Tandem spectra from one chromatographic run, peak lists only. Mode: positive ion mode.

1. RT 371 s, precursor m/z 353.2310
ABUNDANT, >25%: 353.229
LESS ABUNDANT, 5-25%: 117.072 136.047 210.974 231.150 269.041 303.964 312.078 314.106 333.212 348.103 351.046 351.128 351.219

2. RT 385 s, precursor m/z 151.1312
ABUNDANT, >25%: 134.096 135.104
LESS ABUNDANT, 5-25%: 106.066 119.073 120.080 132.003 135.136 136.105 151.131
LOW ABUNDANCE, <5%: 93.072 105.062 108.987 128.019 137.105

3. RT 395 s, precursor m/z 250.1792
ABUNDANT, >25%: 250.177
LESS ABUNDANT, 5-25%: 134.937 135.053 137.038 160.031 160.984 176.045 178.182 180.956 196.135 226.978 235.085 241.122 248.110

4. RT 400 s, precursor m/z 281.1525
ABUNDANT, >25%: 281.151
LESS ABUNDANT, 5-25%: 131.045 149.132 153.030 167.994 179.065 190.964 192.999 194.942 202.069 214.012 242.124 251.109 279.094

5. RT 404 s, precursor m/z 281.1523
ABUNDANT, >25%: 281.154
LESS ABUNDANT, 5-25%: 128.948 143.083 145.020 149.131 153.096 173.105 199.902 209.131 239.105 242.050 248.047 279.088 279.262

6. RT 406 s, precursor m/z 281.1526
ABUNDANT, >25%: 281.150
LESS ABUNDANT, 5-25%: 128.077 132.901 159.131 180.183 187.923 202.958 232.911 238.973 239.047 239.142 265.151 279.200 279.229

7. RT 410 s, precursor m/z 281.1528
ABUNDANT, >25%: 281.150
LESS ABUNDANT, 5-25%: 107.044 114.920 117.063 131.983 157.099 167.969 201.046 216.933 233.072 245.234 251.081 258.127 258.889

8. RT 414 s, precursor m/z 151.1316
ABUNDANT, >25%: 134.096 135.104
LESS ABUNDANT, 5-25%: 120.080 136.106 151.129
LOW ABUNDANCE, <5%: 95.010 103.055 107.073 109.093 121.083 122.031 122.098 133.018 148.120

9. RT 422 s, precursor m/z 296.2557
ABUNDANT, >25%: 296.254
LESS ABUNDANT, 5-25%: 106.007 119.083 148.078 167.184 200.043 223.121 232.927 239.967 246.232 257.250 259.201 278.222 282.053

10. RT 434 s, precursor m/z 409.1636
ABUNDANT, >25%: 409.161
LESS ABUNDANT, 5-25%: 162.130 184.074 202.950 219.164 229.121 264.254 284.126 287.936 296.029 304.238 334.089 369.004 370.416

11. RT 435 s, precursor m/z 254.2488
ABUNDANT, >25%: 254.247
LESS ABUNDANT, 5-25%: 115.078 119.085 148.102 162.950 168.049 171.032 197.081 202.083 221.071 223.100 236.093 237.127 252.208

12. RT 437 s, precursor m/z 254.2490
ABUNDANT, >25%: 254.248
LESS ABUNDANT, 5-25%: 100.076 130.999 154.986 157.047 192.940 194.115 201.060 212.069 213.073 222.078 234.137 237.129 239.148

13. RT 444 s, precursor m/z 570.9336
ABUNDANT, >25%: 316.929 318.931 336.937
LESS ABUNDANT, 5-25%: 135.001 292.081 317.931 320.922 334.938 373.164 386.964 387.074 400.867 442.293 570.929

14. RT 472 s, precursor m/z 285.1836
ABUNDANT, >25%: 285.181
LESS ABUNDANT, 5-25%: 107.086 109.074 128.989 130.999 141.983 159.016 161.093 167.071 185.093 223.023 237.897 242.967 268.297

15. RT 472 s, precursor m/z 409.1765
ABUNDANT, >25%: 409.173
LESS ABUNDANT, 5-25%: 167.086 184.073 187.103 203.177 225.126 258.242 272.247 288.149 308.985 319.992 342.898 360.260 385.154

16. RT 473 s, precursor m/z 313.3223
ABUNDANT, >25%: 313.321
LESS ABUNDANT, 5-25%: 120.111 142.159 154.063 165.126 172.167 197.112 219.025 236.028 255.999 277.212 294.187 296.050 297.188

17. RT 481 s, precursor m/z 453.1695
ABUNDANT, >25%: 453.166
LESS ABUNDANT, 5-25%: 191.989 223.975 249.853 298.031 299.074 300.035 348.033 384.006 386.064 408.772 409.009 409.992 425.427

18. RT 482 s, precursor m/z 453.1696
ABUNDANT, >25%: 453.166
LESS ABUNDANT, 5-25%: 107.090 157.099 212.005 223.975 233.072 280.027 284.029 285.147 287.079 299.038 376.926 409.468 413.266

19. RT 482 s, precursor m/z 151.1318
ABUNDANT, >25%: 134.096 135.104 151.131
LESS ABUNDANT, 5-25%: 120.081 132.002 136.109
LOW ABUNDANCE, <5%: 90.976 91.052 107.071 109.047 111.007 118.063 148.112 149.106

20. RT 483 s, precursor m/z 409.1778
ABUNDANT, >25%: 212.017 236.051 254.062 409.174
LESS ABUNDANT, 5-25%: 169.968 171.969 184.074 194.007 196.003 214.017 238.052 255.065 256.059 325.179

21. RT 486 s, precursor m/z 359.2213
ABUNDANT, >25%: 359.218
LESS ABUNDANT, 5-25%: 357.206
LOW ABUNDANCE, <5%: 204.928 220.885 227.101 237.962 243.924 247.937 256.978 273.154 287.153 300.246 309.139 338.998

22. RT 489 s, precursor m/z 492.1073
ABUNDANT, >25%: 204.087
LESS ABUNDANT, 5-25%: 128.145 130.072 148.024 172.120 195.100 205.093 206.072 262.120 300.197 339.139 410.040 432.678 492.111

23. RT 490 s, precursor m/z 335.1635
ABUNDANT, >25%: 335.162
LESS ABUNDANT, 5-25%: 109.103 139.069 161.065 167.998 171.115 181.081 199.140 201.128 215.179 297.188 317.090 317.213 319.221

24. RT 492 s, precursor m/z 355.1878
ABUNDANT, >25%: 157.144 172.111 175.153 195.139 221.154 235.167 257.159 277.132 299.205 302.035 338.186 339.179 353.177 355.185

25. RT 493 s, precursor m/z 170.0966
ABUNDANT, >25%: 170.096
LESS ABUNDANT, 5-25%: 100.992 110.976 121.028 130.986 141.077 146.075 147.978 148.017 151.057 155.068 155.102 168.080
LOW ABUNDANCE, <5%: 116.049

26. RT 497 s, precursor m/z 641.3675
ABUNDANT, >25%: 641.362
LESS ABUNDANT, 5-25%: 181.009 199.021 226.032 287.005 319.217 329.205 341.209 342.044 432.045 465.332 558.274 575.025 638.392

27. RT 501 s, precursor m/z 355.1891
ABUNDANT, >25%: 117.072 128.982 177.005 185.140 195.136 203.182 215.176 266.137 272.102 289.214 295.133 295.182 339.263 355.191

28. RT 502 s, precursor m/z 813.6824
ABUNDANT, >25%: 184.073 337.102 813.684
LESS ABUNDANT, 5-25%: 183.066 259.011 309.275 352.887 416.067 475.109 492.522 503.246 613.162 703.322 811.530

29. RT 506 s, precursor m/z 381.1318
ABUNDANT, >25%: 381.129
LESS ABUNDANT, 5-25%: 146.014 147.111 149.060 207.953 234.895 284.999 324.899 335.666 339.007 343.226 349.709 369.014 373.960

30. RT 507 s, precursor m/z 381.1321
ABUNDANT, >25%: 381.132
LESS ABUNDANT, 5-25%: 135.115 143.083 185.915 219.939 239.191 246.945 263.201 338.172 341.208 351.031 357.199 370.190 375.212

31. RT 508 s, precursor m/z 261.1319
ABUNDANT, >25%: 261.129
LESS ABUNDANT, 5-25%: 100.914 128.062 159.973 179.966 197.979 214.927 215.003 222.096 241.261 243.209 259.014 259.163 259.278

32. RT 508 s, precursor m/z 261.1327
ABUNDANT, >25%: 261.129
LESS ABUNDANT, 5-25%: 95.081 119.083 145.100 151.032 162.967 190.074 203.140 217.142 219.945 242.919 243.172 245.181 259.173

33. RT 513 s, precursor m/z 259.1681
ABUNDANT, >25%: 259.166
LESS ABUNDANT, 5-25%: 121.098 133.039 139.112 166.056 167.055 197.134 209.031 220.935 223.112 235.095 236.108 241.190 257.242

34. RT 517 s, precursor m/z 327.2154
ABUNDANT, >25%: 327.214
LESS ABUNDANT, 5-25%: 163.117 168.979 177.020 205.082 211.941 227.905 229.106 275.088 276.165 285.284 297.144 300.139 303.239

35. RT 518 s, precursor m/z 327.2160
ABUNDANT, >25%: 327.214
LESS ABUNDANT, 5-25%: 107.069 174.979 231.904 237.965 247.082 251.056 262.168 267.093 285.184 285.273 287.916 309.842 325.206

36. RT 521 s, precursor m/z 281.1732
ABUNDANT, >25%: 124.021 257.022 279.161 281.171
LESS ABUNDANT, 5-25%: 105.069 125.982 132.026 136.024 194.109 209.126 224.076 233.066 235.210 249.029

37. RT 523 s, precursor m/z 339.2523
ABUNDANT, >25%: 337.235 337.271 339.250
LESS ABUNDANT, 5-25%: 124.988 138.128 145.918 219.208 240.134 247.126 297.143 298.115 303.957 337.107 337.173

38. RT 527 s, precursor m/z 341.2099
ABUNDANT, >25%: 282.278 341.210
LESS ABUNDANT, 5-25%: 133.099 163.069 202.950 222.883 226.984 255.231 264.012 265.129 276.946 321.211 326.305 339.194

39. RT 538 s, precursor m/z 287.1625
ABUNDANT, >25%: 287.162
LESS ABUNDANT, 5-25%: 119.083 135.081 157.064 161.138 170.086 196.119 204.936 207.117 213.137 227.173 229.157 269.193 270.193

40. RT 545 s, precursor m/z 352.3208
ABUNDANT, >25%: 352.317
LESS ABUNDANT, 5-25%: 142.076 158.928 184.072 187.146 235.164 253.962 264.259 292.990 309.174 311.941 319.163 326.961 335.287

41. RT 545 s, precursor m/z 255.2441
ABUNDANT, >25%: 130.159 255.243
LESS ABUNDANT, 5-25%: 101.951 124.015 135.011 156.136 171.095 179.004 192.946 194.933 213.119 221.142 237.183 237.219

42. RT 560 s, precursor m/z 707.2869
ABUNDANT, >25%: 364.286 365.133 644.012
LESS ABUNDANT, 5-25%: 181.023 184.074 184.098 236.038 259.123 323.963 324.892 366.141 388.936 424.221 538.016

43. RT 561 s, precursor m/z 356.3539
ABUNDANT, >25%: 356.351
LESS ABUNDANT, 5-25%: 106.090 147.118 185.099 237.115 238.124 289.891 299.161 312.319 315.231 333.158 338.345 350.208 353.983

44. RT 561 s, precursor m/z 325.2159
ABUNDANT, >25%: 310.309 325.212
LESS ABUNDANT, 5-25%: 100.076 107.082 119.086 165.050 218.116 230.953 261.895 278.209 280.318 294.716 302.682 323.195

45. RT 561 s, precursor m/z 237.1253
ABUNDANT, >25%: 131.037 237.125
LESS ABUNDANT, 5-25%: 111.011 156.100 167.990 169.100 172.051 173.094 181.106 183.074 183.114 208.085 209.088 219.081

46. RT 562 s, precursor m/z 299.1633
ABUNDANT, >25%: 299.160
LESS ABUNDANT, 5-25%: 147.082 158.933 183.082 193.107 195.108 203.106 232.993 238.125 257.248 258.283 265.262 281.192 288.125

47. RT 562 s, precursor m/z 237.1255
ABUNDANT, >25%: 136.042 147.986 156.090 168.094 169.097 176.066 180.097 183.083 194.114 206.111 217.127 219.090 224.082 233.109

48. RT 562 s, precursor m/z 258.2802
ABUNDANT, >25%: 258.277
LESS ABUNDANT, 5-25%: 100.992 102.087 122.101 147.079 158.925 174.882 184.953 186.045 223.921 231.153 240.268 243.930 256.260

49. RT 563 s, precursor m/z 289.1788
ABUNDANT, >25%: 289.177
LESS ABUNDANT, 5-25%: 116.058 119.960 123.115 145.097 165.971 171.108 189.168 201.165 244.117 269.187 269.231 270.193 273.223

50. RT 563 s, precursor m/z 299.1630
ABUNDANT, >25%: 281.189 299.163
LESS ABUNDANT, 5-25%: 120.052 123.117 145.097 159.119 200.962 240.248 257.244 258.276 259.285 279.140 282.193 283.288

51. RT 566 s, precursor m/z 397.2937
ABUNDANT, >25%: 328.213 397.292
LESS ABUNDANT, 5-25%: 226.067 264.161 274.098 280.191 298.203 312.194 313.137 334.038 356.208 357.216 359.230 361.724

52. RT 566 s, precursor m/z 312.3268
ABUNDANT, >25%: 258.155 312.324
LESS ABUNDANT, 5-25%: 165.063 172.995 215.066 240.143 241.926 251.965 258.924 283.281 288.091 291.230 298.019 300.218

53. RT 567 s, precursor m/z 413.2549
ABUNDANT, >25%: 413.249
LESS ABUNDANT, 5-25%: 95.093 159.116 184.069 310.208 317.395 328.211 344.141 356.210 372.745 373.203 391.216 401.266 410.778

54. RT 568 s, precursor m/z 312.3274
ABUNDANT, >25%: 312.323
LESS ABUNDANT, 5-25%: 109.099 128.059 132.052 149.131 179.039 238.143 249.153 257.143 261.158 291.731 293.249 294.320 300.242

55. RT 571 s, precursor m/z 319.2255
ABUNDANT, >25%: 104.104 116.002 135.122 157.099 215.976 226.035 226.136 237.005 245.153 273.228 285.211 299.126 303.231 319.225

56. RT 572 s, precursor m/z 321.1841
ABUNDANT, >25%: 321.183
LESS ABUNDANT, 5-25%: 103.053 105.036 121.099 149.094 151.147 158.078 185.138 195.031 203.141 257.235 266.154 290.101 301.215

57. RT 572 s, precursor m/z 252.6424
ABUNDANT, >25%: 118.920 136.931 154.940
LESS ABUNDANT, 5-25%: 105.030 109.099 124.020 151.133 157.054 160.993 179.972 210.969 213.186 215.961 217.159

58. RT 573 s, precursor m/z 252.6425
ABUNDANT, >25%: 118.920 136.930 154.943
LESS ABUNDANT, 5-25%: 102.922 138.942 152.081 172.952 179.001 190.968 208.973 213.110 215.993 241.113 248.869

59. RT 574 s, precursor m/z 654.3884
ABUNDANT, >25%: 365.135 366.140 652.374 654.383
LESS ABUNDANT, 5-25%: 145.018 316.853 319.177 437.664 533.244 610.679 616.172 624.691 652.034 652.712

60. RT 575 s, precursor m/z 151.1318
ABUNDANT, >25%: 134.096 135.104 151.130
LESS ABUNDANT, 5-25%: 120.080 136.108
LOW ABUNDANCE, <5%: 44.954 107.084 117.057 117.072 121.083 122.095 139.056 148.117 149.115

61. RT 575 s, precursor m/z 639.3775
ABUNDANT, >25%: 365.137 366.131 639.371
LESS ABUNDANT, 5-25%: 232.125 263.162 311.203 328.161 333.198 337.192 427.108 533.377 551.304 624.002 637.364

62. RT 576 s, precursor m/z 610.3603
ABUNDANT, >25%: 610.356
LESS ABUNDANT, 5-25%: 133.085 177.109 195.114 247.201 291.224 303.690 365.134 566.328 580.669 581.339 585.616 608.215 608.691

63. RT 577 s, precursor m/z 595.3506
ABUNDANT, >25%: 595.347
LESS ABUNDANT, 5-25%: 144.075 309.191 311.706 361.883 365.133 457.669 507.272 552.670 566.326 566.662 570.622 593.338 593.675

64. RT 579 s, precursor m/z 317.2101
ABUNDANT, >25%: 317.207
LESS ABUNDANT, 5-25%: 123.117 129.070 136.989 143.994 144.020 145.102 147.077 153.131 196.112 233.103 269.250 299.164 315.193

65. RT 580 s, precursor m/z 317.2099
ABUNDANT, >25%: 317.207
LESS ABUNDANT, 5-25%: 149.059 167.109 200.057 230.119 240.143 250.174 265.249 276.043 278.047 295.085 297.287 299.198 300.206

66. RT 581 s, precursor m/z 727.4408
ABUNDANT, >25%: 727.434
LESS ABUNDANT, 5-25%: 165.091 177.110 184.076 243.149 365.132 366.138 382.108 383.106 579.372 683.406 683.916 690.868 725.423

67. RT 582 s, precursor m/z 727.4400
ABUNDANT, >25%: 727.434
LESS ABUNDANT, 5-25%: 365.134 724.426
LOW ABUNDANCE, <5%: 102.069 165.088 243.151 291.229 366.138 388.281 683.409 683.897 694.410 724.949 725.456

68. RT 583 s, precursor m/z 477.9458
ABUNDANT, >25%: 477.944
LESS ABUNDANT, 5-25%: 107.088 165.091 168.000 181.057 218.093 228.991 284.831 315.975 363.216 366.131 368.110 429.509 476.268

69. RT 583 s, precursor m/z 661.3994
ABUNDANT, >25%: 365.136 661.396
LESS ABUNDANT, 5-25%: 243.150 366.137 659.414
LOW ABUNDANCE, <5%: 134.088 135.083 148.085 149.089 190.117 277.934 325.179 626.324 639.381

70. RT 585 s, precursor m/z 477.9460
ABUNDANT, >25%: 475.943 476.272 477.944
LESS ABUNDANT, 5-25%: 107.047 121.068 133.094 163.115 166.087 348.902 351.091 402.092 433.274 433.457 471.757

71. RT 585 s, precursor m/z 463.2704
ABUNDANT, >25%: 463.267
LESS ABUNDANT, 5-25%: 125.064 185.083 207.056 235.048 256.130 295.153 386.999 392.181 423.278 427.725 435.747 445.233 461.263

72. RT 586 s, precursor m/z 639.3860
ABUNDANT, >25%: 341.207 639.382
LESS ABUNDANT, 5-25%: 337.102 338.950 342.212 636.379
LOW ABUNDANCE, <5%: 102.065 133.087 177.107 245.116 322.972 337.269 343.224 555.649

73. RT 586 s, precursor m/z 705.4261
ABUNDANT, >25%: 184.071 365.136 705.422
LESS ABUNDANT, 5-25%: 121.068 133.085 309.198 317.250 342.213 343.197 349.095 366.143 479.217 497.348 638.090

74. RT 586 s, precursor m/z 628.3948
ABUNDANT, >25%: 322.973 323.974 324.969 325.971 327.228
LESS ABUNDANT, 5-25%: 177.111 276.152 325.214 326.964 328.232 341.205 565.322 595.858 628.392

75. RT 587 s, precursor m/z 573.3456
ABUNDANT, >25%: 573.339
LESS ABUNDANT, 5-25%: 188.098 237.130 254.140 261.023 274.088 280.161 290.267 322.978 394.446 398.218 417.322 556.968 570.643

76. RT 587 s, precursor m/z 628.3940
ABUNDANT, >25%: 322.973 324.971 327.228 328.232
LESS ABUNDANT, 5-25%: 232.130 248.128 276.155 323.977 325.215 325.971 326.214 326.964 595.350 628.399

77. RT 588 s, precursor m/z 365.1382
ABUNDANT, >25%: 327.227 365.135
LESS ABUNDANT, 5-25%: 155.033 192.996 246.918 294.135 316.177 319.957 322.969 323.978 325.162 325.214 362.909 363.251

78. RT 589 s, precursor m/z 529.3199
ABUNDANT, >25%: 529.316
LESS ABUNDANT, 5-25%: 188.103 199.124 243.150 419.357 471.856 476.294 478.738 485.173 486.254 486.472 506.322 526.607 527.273

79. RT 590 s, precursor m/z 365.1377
ABUNDANT, >25%: 327.227 365.136
LESS ABUNDANT, 5-25%: 121.101 173.016 198.964 227.152 286.274 291.231 322.233 323.188 323.968 325.212 332.059 349.118

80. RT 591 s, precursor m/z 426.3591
ABUNDANT, >25%: 426.356
LESS ABUNDANT, 5-25%: 319.199 337.210 355.211
LOW ABUNDANCE, <5%: 109.099 135.116 144.105 162.943 269.100 315.823 367.282 367.702 423.344 424.266

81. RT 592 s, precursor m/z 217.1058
ABUNDANT, >25%: 217.103
LESS ABUNDANT, 5-25%: 122.104 131.004 133.968 135.081 135.963 160.084 164.031 174.993 176.058 178.081 185.110 206.115 215.152

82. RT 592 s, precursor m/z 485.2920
ABUNDANT, >25%: 485.286
LESS ABUNDANT, 5-25%: 133.087 155.105 187.108 204.125 261.898 341.301 397.250 399.840 402.227 440.203 463.263 474.801 483.286

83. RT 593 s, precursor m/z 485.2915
ABUNDANT, >25%: 342.305 485.291
LESS ABUNDANT, 5-25%: 177.110 189.041 195.172 199.124 263.130 263.928 341.303 378.264 401.167 434.531 441.311 463.250

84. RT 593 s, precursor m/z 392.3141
ABUNDANT, >25%: 392.310
LESS ABUNDANT, 5-25%: 172.114 177.110 184.077 247.925 288.980 305.190 325.215 335.126 338.007 349.006 360.019 374.230 390.295

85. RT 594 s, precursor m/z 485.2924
ABUNDANT, >25%: 485.292
LESS ABUNDANT, 5-25%: 200.012 200.102 221.139 281.008 324.698 341.305 342.318 352.222 357.207 419.208 459.825 482.286
LOW ABUNDANCE, <5%: 245.100

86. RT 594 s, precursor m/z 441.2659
ABUNDANT, >25%: 441.263
LESS ABUNDANT, 5-25%: 171.084 228.194 249.101 308.992 313.193 348.367 353.269 369.303 395.213 395.771 400.724 419.235 439.266

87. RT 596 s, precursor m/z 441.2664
ABUNDANT, >25%: 441.265
LESS ABUNDANT, 5-25%: 146.082 213.163 232.177 316.173 323.129 347.190 419.313 421.822 424.885 430.243 438.739 439.304 439.406

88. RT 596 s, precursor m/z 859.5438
ABUNDANT, >25%: 859.534
LESS ABUNDANT, 5-25%: 147.115 324.201 326.925 373.141 392.309 553.458 555.846 559.978 573.147 752.171 779.621 819.021 829.907

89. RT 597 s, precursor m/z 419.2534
ABUNDANT, >25%: 231.101 419.248
LESS ABUNDANT, 5-25%: 112.048 141.050 149.026 176.095 177.116 214.916 224.046 269.224 315.236 365.214 375.933 380.271

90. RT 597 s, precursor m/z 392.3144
ABUNDANT, >25%: 392.309
LESS ABUNDANT, 5-25%: 112.993 154.941 267.089 319.057 323.204 330.990 359.652 371.262 372.269 380.768 390.291 390.323 390.751

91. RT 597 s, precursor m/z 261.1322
ABUNDANT, >25%: 259.282 261.131
LESS ABUNDANT, 5-25%: 105.071 147.115 152.954 185.118 203.143 209.002 216.936 222.182 226.064 228.065 251.150 257.086

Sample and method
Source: Streptococcus infantis
Mass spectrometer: maXis
Material: biofilm extract
Study: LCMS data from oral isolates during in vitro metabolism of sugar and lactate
